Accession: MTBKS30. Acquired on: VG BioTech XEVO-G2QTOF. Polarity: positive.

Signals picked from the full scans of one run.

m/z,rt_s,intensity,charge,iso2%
223.065,881,1.2e2,-,-
184.982,881,1.9e2,-,-
96.963,882,1.5e2,-,-
145.951,884,1.7e2,-,-
169.977,884,1.2e2,-,-
187.958,884,1.1e2,-,-
89.941,884,1.2e2,-,-
140.960,884,1.2e2,-,-
153.130,884,1.1e2,-,-
97.968,885,2.8e2,-,-
114.967,885,1.4e2,-,-
117.935,885,4.4e2,-,-
156.965,886,2.3e2,-,-
117.932,886,2.9e2,-,-
164.946,886,1.4e2,-,-
303.885,886,1.2e2,-,-
146.940,887,1.3e2,-,-
133.952,887,1.1e2,-,-
171.153,887,1.2e2,-,-
139.960,888,2.4e2,-,-
187.964,888,1.1e2,-,-
128.970,888,1.2e2,-,-
241.882,888,1.1e2,-,-
146.932,888,1.7e2,-,-
171.994,889,1.4e2,-,-
161.966,889,1.3e2,-,-
186.982,889,1.3e2,-,-
149.930,889,1.2e2,-,-
184.983,889,1.9e2,-,-
147.933,889,1.1e2,-,-
143.955,889,2.3e2,-,-
182.962,890,1.4e2,-,-
143.962,891,1.9e2,-,-
117.937,891,3.4e2,-,-
158.002,891,1.3e2,-,-
146.936,893,1.8e2,-,-
145.931,894,2.5e2,-,-
187.964,894,1.2e2,-,-
100.932,894,1.2e2,-,-
156.970,895,1.6e2,-,-
131.932,895,1.4e2,-,-
145.956,895,1.8e2,-,-
143.961,896,3.5e2,-,-
161.971,897,1.2e2,-,-
184.983,897,2.4e2,-,-
146.941,897,2.0e2,-,-
184.988,898,2.7e2,-,-
154.966,898,1.6e2,-,-
89.939,899,1.5e2,-,-
